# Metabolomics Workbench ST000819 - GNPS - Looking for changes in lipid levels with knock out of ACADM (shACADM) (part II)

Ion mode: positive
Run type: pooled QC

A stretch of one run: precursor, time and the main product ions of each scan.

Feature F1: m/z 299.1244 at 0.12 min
m/z 187.0008 intensidad 100
m/z 299.1247 intensidad 99
m/z 130.9379 intensidad 77
m/z 243.0620 intensidad 43
m/z 96.9510 intensidad 12
m/z 153.0138 intensidad 8
m/z 281.2489 intensidad 7
m/z 282.2753 intensidad 7
m/z 239.1485 intensidad 6
m/z 180.9804 intensidad 5

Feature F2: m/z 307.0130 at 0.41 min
m/z 307.0110 intensidad 100
m/z 166.9489 intensidad 4
m/z 112.8960 intensidad 3
m/z 167.0836 intensidad 2
m/z 225.0878 intensidad 1
m/z 150.9781 intensidad 1
m/z 188.0716 intensidad 1
m/z 225.0229 intensidad 1
m/z 224.9796 intensidad 1
m/z 208.9695 intensidad 1

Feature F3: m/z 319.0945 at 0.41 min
m/z 319.0948 intensidad 100
m/z 138.9381 intensidad 27
m/z 136.9402 intensidad 17
m/z 220.9412 intensidad 16
m/z 236.9173 intensidad 8
m/z 218.9427 intensidad 8
m/z 274.9114 intensidad 2
m/z 234.9200 intensidad 1
m/z 94.9296 intensidad 1
m/z 233.0359 intensidad 1

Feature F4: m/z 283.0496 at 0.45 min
m/z 283.0490 intensidad 100
m/z 114.9608 intensidad 2
m/z 223.1414 intensidad 2
m/z 265.1802 intensidad 2
m/z 136.0840 intensidad 2
m/z 265.1419 intensidad 2
m/z 102.9703 intensidad 1
m/z 266.1451 intensidad 1
m/z 119.0497 intensidad 1
m/z 223.0943 intensidad 1

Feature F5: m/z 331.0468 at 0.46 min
m/z 331.0477 intensidad 100
m/z 287.0536 intensidad 34
m/z 269.0433 intensidad 17
m/z 207.0427 intensidad 14
m/z 166.9518 intensidad 11
m/z 225.0542 intensidad 11
m/z 249.0500 intensidad 10
m/z 296.2282 intensidad 9
m/z 233.0765 intensidad 9
m/z 251.0343 intensidad 8

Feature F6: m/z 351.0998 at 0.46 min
m/z 351.0986 intensidad 100
m/z 291.0378 intensidad 8
m/z 269.0729 intensidad 7
m/z 269.0000 intensidad 6
m/z 253.0824 intensidad 6
m/z 333.2041 intensidad 6
m/z 112.8955 intensidad 5
m/z 269.1157 intensidad 5
m/z 186.9945 intensidad 4
m/z 269.1920 intensidad 4

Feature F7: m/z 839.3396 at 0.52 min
m/z 453.1648 intensidad 100
m/z 425.1346 intensidad 42
m/z 839.3349 intensidad 12

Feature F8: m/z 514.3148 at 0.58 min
m/z 514.3137 intensidad 100
m/z 100.1137 intensidad 15
m/z 415.2090 intensidad 14
m/z 119.0865 intensidad 7
m/z 454.1631 intensidad 2
m/z 135.0808 intensidad 2
m/z 281.1374 intensidad 1
m/z 83.0872 intensidad 1

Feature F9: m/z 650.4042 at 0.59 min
m/z 650.4028 intensidad 100
m/z 219.1747 intensidad 56
m/z 415.2102 intensidad 20
m/z 432.2359 intensidad 6
m/z 454.1780 intensidad 5
m/z 119.0863 intensidad 4
m/z 437.1907 intensidad 3
m/z 453.1673 intensidad 3
m/z 281.1398 intensidad 2
m/z 203.1420 intensidad 2

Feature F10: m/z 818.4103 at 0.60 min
m/z 415.2107 intensidad 100
m/z 432.2383 intensidad 53
m/z 818.4095 intensidad 31
m/z 387.1802 intensidad 24
m/z 404.2071 intensidad 16
m/z 119.0863 intensidad 10
m/z 281.1386 intensidad 5
m/z 135.0804 intensidad 2
m/z 267.1231 intensidad 2

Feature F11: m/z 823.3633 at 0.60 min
m/z 437.1930 intensidad 100
m/z 823.3644 intensidad 39
m/z 409.1595 intensidad 23
m/z 453.1656 intensidad 12

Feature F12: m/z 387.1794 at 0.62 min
m/z 331.1299 intensidad 100
m/z 105.0708 intensidad 64
m/z 175.0148 intensidad 36
m/z 121.0657 intensidad 12
m/z 275.0665 intensidad 12
m/z 231.0780 intensidad 6
m/z 267.1220 intensidad 5
m/z 227.0465 intensidad 4
m/z 147.0659 intensidad 3
m/z 83.0523 intensidad 3
